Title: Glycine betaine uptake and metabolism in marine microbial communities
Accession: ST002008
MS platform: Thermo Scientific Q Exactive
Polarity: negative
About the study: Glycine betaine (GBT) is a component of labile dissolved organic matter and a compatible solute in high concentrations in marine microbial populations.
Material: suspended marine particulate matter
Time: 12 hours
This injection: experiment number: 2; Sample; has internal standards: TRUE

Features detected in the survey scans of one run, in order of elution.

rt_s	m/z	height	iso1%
610	162.9593	1.7e5	-
610	157.0116	1.1e5	-
611	228.9317	1.5e5	-
612	61.0168	5.8e5	-
613	238.9486	1.6e5	-
614	124.0506	1.9e5	-
614	102.0549	1.7e5	-
615	173.0814	3.9e5	-
615	95.0239	2.3e5	-
615	60.9577	2.0e5	-
615	117.9276	8.1e4	-
616	60.8696	7.6e5	-
616	228.0394	2.2e5	-
616	172.9762	1.6e5	-
617	61.0358	4.0e5	-
617	164.0346	1.3e5	-
617	245.0432	8.1e5	-
617	100.9845	3.2e5	-
617	60.9789	2.3e5	-
618	114.0186	2.3e5	-
618	97.0396	1.6e5	-
618	149.0459	1.1e5	-
619	60.9667	8.1e5	-
619	61.0037	3.1e5	-
619	116.9334	1.4e5	-
620	131.0353	4.6e5	-
620	92.0242	4.5e5	-
620	68.0130	3.8e5	-
620	186.0780	2.6e5	-
620	138.0663	2.3e5	-
620	147.0668	2.0e5	-
620	228.0414	2.0e5	-
620	108.0192	1.3e5	-
620	190.0731	1.2e5	-
621	121.0509	3.8e5	-
621	159.0668	2.2e5	-
621	346.8721	1.7e5	-
621	112.9845	1.3e5	-
621	121.0397	9.8e4	-
622	145.0510	6.7e5	-
622	162.0665	2.2e5	-
622	122.9665	1.6e5	-
622	161.0451	1.1e5	-
623	118.0400	3.9e5	-
623	213.0728	1.7e5	-
623	72.9920	1.2e5	-
625	162.9593	1.3e5	-
625	78.9177	1.2e5	-
625	101.0233	1.1e5	-
627	181.0712	5.2e5	-
627	92.0242	3.1e5	-
627	129.0911	2.0e5	-
627	72.0079	1.8e5	-
627	75.9934	1.5e5	-
628	60.9735	1.6e5	-
629	171.1384	3.0e5	-
629	275.0753	2.0e5	-
629	293.1763	1.6e5	-
629	289.0699	1.4e5	-
630	60.8697	7.8e5	-
630	215.0739	2.2e5	-
631	339.9045	2.7e5	-
631	199.1697	1.1e5	-
632	126.0022	1.7e5	-
633	60.9673	3.3e5	-
633	254.0964	2.5e5	-
633	239.1400	9.5e4	-
634	102.0549	1.2e5	-
635	61.0273	2.5e5	-
636	89.0232	1.4e5	-
636	130.0273	1.1e5	-
636	137.0348	9.2e4	-
637	144.0559	1.2e5	-
637	201.0769	8.1e4	-
638	175.0616	2.2e5	-
639	65.0134	3.7e5	-
639	82.0399	3.7e5	-
639	122.0349	2.6e5	-
639	133.0510	2.6e5	-
639	187.0614	1.3e5	-
640	116.9275	7.6e5	-
640	61.0062	2.4e5	-
640	110.0349	1.6e5	-
641	174.0765	4.8e5	-
641	61.0269	3.3e5	-
641	80.9156	1.6e5	-
642	76.9688	7.2e5	-
642	205.1594	1.9e5	-
642	165.0398	1.1e5	-
642	61.0021	8.2e5	-
642	60.8695	6.9e5	-
642	95.9790	4.3e5	-
642	61.0096	2.1e5	-
642	87.0188	1.8e5	-
642	97.0396	1.4e5	-
642	162.0665	1.4e5	-
643	232.9246	1.8e5	-
644	60.8697	8.1e5	-
644	154.9465	5.5e5	-
644	283.2645	3.8e5	-
